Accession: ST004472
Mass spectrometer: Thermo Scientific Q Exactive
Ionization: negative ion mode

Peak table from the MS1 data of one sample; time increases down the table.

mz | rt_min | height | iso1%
283.113 | 2.79 | 2.2e5 | -
255.160 | 2.79 | 1.6e5 | -
208.976 | 2.79 | 1.6e5 | -
503.207 | 2.79 | 4.5e5 | -
330.273 | 2.79 | 2.6e5 | -
611.524 | 2.79 | 2.6e5 | -
548.296 | 2.79 | 2.1e5 | -
360.981 | 2.79 | 1.6e5 | -
387.238 | 2.79 | 1.5e5 | -
139.076 | 2.79 | 1.4e5 | -
265.138 | 2.80 | 6.4e5 | 24
390.040 | 2.80 | 4.7e5 | -
417.041 | 2.80 | 4.7e5 | -
371.281 | 2.80 | 3.5e5 | -
453.203 | 2.80 | 2.8e5 | -
633.510 | 2.80 | 2.5e5 | -
315.254 | 2.80 | 2.3e5 | -
373.278 | 2.80 | 2.0e5 | -
349.202 | 2.80 | 1.9e5 | -
452.308 | 2.80 | 1.5e5 | -
391.544 | 2.80 | 1.4e5 | -
116.071 | 2.80 | 1.4e5 | -
585.509 | 2.81 | 7.1e5 | 51
110.939 | 2.81 | 3.7e5 | -
80.965 | 2.81 | 3.1e5 | -
201.113 | 2.81 | 2.9e5 | -
449.174 | 2.81 | 2.9e5 | -
451.205 | 2.81 | 2.8e5 | -
358.210 | 2.81 | 2.5e5 | -
418.056 | 2.81 | 2.1e5 | -
78.941 | 2.81 | 2.0e5 | -
428.766 | 2.81 | 1.8e5 | -
97.450 | 2.81 | 1.7e5 | -
429.155 | 2.81 | 1.6e5 | -
230.996 | 2.81 | 1.5e5 | -
347.243 | 2.81 | 1.4e5 | -
420.248 | 2.81 | 1.2e5 | -
179.038 | 2.81 | 1.0e6 | -
329.190 | 2.81 | 4.6e5 | -
415.139 | 2.81 | 3.9e5 | -
485.384 | 2.81 | 3.3e5 | -
459.369 | 2.81 | 2.7e5 | -
299.044 | 2.81 | 2.0e5 | -
130.944 | 2.81 | 1.9e5 | -
359.223 | 2.81 | 1.8e5 | -
345.148 | 2.81 | 1.7e5 | -
299.201 | 2.81 | 1.6e5 | -
379.250 | 2.81 | 1.4e5 | -
457.186 | 2.81 | 1.3e5 | -
283.079 | 2.81 | 1.3e5 | -
413.196 | 2.82 | 7.8e5 | 34
447.062 | 2.82 | 3.3e5 | -
495.120 | 2.82 | 2.5e5 | -
283.155 | 2.82 | 2.3e5 | -
237.092 | 2.82 | 2.2e5 | -
172.957 | 2.82 | 2.0e5 | -
479.337 | 2.82 | 1.9e5 | -
771.504 | 2.82 | 1.6e5 | -
260.034 | 2.82 | 1.5e5 | -
451.305 | 2.82 | 5.0e5 | -
87.045 | 2.82 | 4.4e5 | -
298.046 | 2.82 | 2.6e5 | -
199.134 | 2.82 | 2.5e5 | -
356.157 | 2.82 | 1.6e5 | -
269.933 | 2.82 | 1.5e5 | -
461.347 | 2.83 | 3.6e5 | 48
743.472 | 2.83 | 2.9e5 | 54
85.029 | 2.83 | 2.5e5 | -
165.055 | 2.83 | 2.0e5 | -
655.551 | 2.83 | 1.5e5 | -
95.980 | 2.83 | 1.5e5 | -
271.931 | 2.83 | 1.4e5 | -
249.149 | 2.83 | 1.3e5 | -
419.186 | 2.83 | 1.3e5 | -
183.066 | 2.83 | 5.3e5 | -
519.202 | 2.83 | 3.9e5 | -
333.228 | 2.83 | 3.2e5 | -
403.269 | 2.83 | 3.1e5 | -
239.128 | 2.83 | 3.0e5 | -
549.078 | 2.83 | 2.1e5 | -
428.337 | 2.83 | 2.1e5 | -
299.259 | 2.83 | 1.8e5 | -
293.139 | 2.83 | 1.4e5 | -
121.014 | 2.83 | 1.2e5 | -
540.299 | 2.83 | 1.2e5 | -
281.176 | 2.83 | 1.2e5 | -
473.548 | 2.83 | 1.2e5 | -
279.123 | 2.84 | 5.7e5 | -
135.971 | 2.84 | 3.7e5 | -
351.146 | 2.84 | 2.7e5 | -
493.122 | 2.84 | 2.3e5 | -
455.315 | 2.84 | 2.2e5 | -
431.315 | 2.84 | 1.8e5 | -
504.209 | 2.84 | 1.8e5 | -
579.138 | 2.84 | 1.8e5 | -
547.081 | 2.84 | 1.4e5 | -
269.212 | 2.84 | 1.3e5 | -
375.042 | 2.84 | 1.3e5 | -
313.119 | 2.84 | 7.6e5 | 23
175.024 | 2.84 | 6.0e5 | -
193.123 | 2.84 | 2.7e5 | -
373.297 | 2.84 | 2.0e5 | -
453.221 | 2.84 | 1.5e5 | -
239.092 | 2.84 | 1.4e5 | -
227.129 | 2.85 | 3.1e5 | -
374.045 | 2.85 | 1.9e5 | -
116.050 | 2.85 | 1.7e5 | -
198.113 | 2.85 | 1.6e5 | -
304.614 | 2.85 | 1.5e5 | -
223.097 | 2.85 | 1.4e5 | -
221.082 | 2.85 | 1.4e5 | -
381.192 | 2.85 | 7.1e5 | 25
178.844 | 2.85 | 2.4e5 | -
577.374 | 2.85 | 2.1e5 | -
446.189 | 2.85 | 1.6e5 | -
359.207 | 2.85 | 1.5e5 | -
127.040 | 2.85 | 1.5e5 | -
156.001 | 2.85 | 1.2e5 | -
488.247 | 2.86 | 7.4e5 | 36
264.625 | 2.86 | 4.3e5 | 53
162.056 | 2.86 | 3.7e5 | -
79.957 | 2.86 | 2.0e5 | -
281.139 | 2.86 | 2.0e5 | -
421.259 | 2.86 | 1.9e5 | -
225.113 | 2.86 | 1.7e5 | -
267.160 | 2.86 | 1.3e5 | -
521.217 | 2.86 | 1.3e5 | -
445.199 | 2.86 | 8.0e5 | -
373.045 | 2.86 | 5.8e5 | -
468.159 | 2.86 | 4.1e5 | -
478.226 | 2.86 | 3.3e5 | 41
169.087 | 2.86 | 2.1e5 | -
492.279 | 2.86 | 2.0e5 | -
225.124 | 2.86 | 1.5e5 | -
542.315 | 2.86 | 1.4e5 | -
445.186 | 2.87 | 7.9e5 | -
533.217 | 2.87 | 5.3e5 | 33
505.186 | 2.87 | 4.7e5 | 30
100.004 | 2.87 | 4.1e5 | -
174.059 | 2.87 | 2.3e5 | -
196.994 | 2.87 | 1.3e5 | -
123.045 | 2.87 | 1.2e5 | -
448.216 | 2.87 | 4.3e5 | 30
221.104 | 2.87 | 1.3e5 | -
136.040 | 2.88 | 3.1e5 | -
445.317 | 2.88 | 1.6e5 | -
215.165 | 2.88 | 1.6e5 | -
490.263 | 2.88 | 5.1e5 | -
157.050 | 2.88 | 2.2e5 | -
264.073 | 2.88 | 2.1e5 | -
263.764 | 2.88 | 1.2e5 | -
135.045 | 2.89 | 3.9e5 | -
325.202 | 2.89 | 1.5e5 | -
155.071 | 2.89 | 1.4e5 | -
331.191 | 2.89 | 4.5e5 | 32
166.040 | 2.89 | 3.3e5 | -
226.061 | 2.89 | 2.4e5 | -
113.061 | 2.89 | 2.1e5 | -
923.504 | 2.89 | 1.8e5 | -
340.185 | 2.89 | 1.4e5 | -
201.077 | 2.89 | 1.4e5 | -
460.216 | 2.90 | 6.2e5 | -
149.009 | 2.90 | 4.7e5 | -
462.232 | 2.90 | 3.8e5 | -
405.286 | 2.90 | 2.7e5 | -
142.917 | 2.90 | 2.6e5 | -
180.842 | 2.90 | 2.0e5 | -
255.009 | 2.90 | 1.9e5 | -
99.045 | 2.90 | 1.9e5 | -
357.192 | 2.90 | 1.9e5 | -
491.266 | 2.90 | 1.9e5 | -
503.338 | 2.90 | 1.8e5 | -
187.097 | 2.90 | 1.7e5 | -
215.092 | 2.90 | 1.6e5 | -
79.957 | 2.90 | 1.5e5 | -
398.290 | 2.90 | 1.2e5 | -
461.249 | 2.90 | 8.9e5 | -
351.218 | 2.90 | 5.8e5 | 17
115.920 | 2.90 | 4.3e5 | -
512.637 | 2.90 | 2.3e5 | -
575.271 | 2.90 | 2.2e5 | -
279.160 | 2.90 | 2.0e5 | -
209.118 | 2.90 | 1.9e5 | -
447.204 | 2.90 | 1.8e5 | -
219.175 | 2.90 | 1.7e5 | -
327.181 | 2.90 | 1.6e5 | -
702.279 | 2.90 | 1.2e5 | -
185.082 | 2.91 | 2.1e5 | -
511.898 | 2.91 | 2.0e5 | -
184.025 | 2.91 | 1.5e5 | -
143.071 | 2.91 | 1.5e5 | -
243.123 | 2.91 | 1.4e5 | -
173.118 | 2.91 | 1.3e5 | -
513.917 | 2.91 | 8.7e5 | 17
514.667 | 2.91 | 7.1e5 | 31
514.913 | 2.91 | 2.6e5 | -
297.170 | 2.91 | 2.6e5 | -
681.377 | 2.91 | 2.1e5 | 58
211.097 | 2.91 | 1.9e5 | -
241.108 | 2.91 | 1.8e5 | -
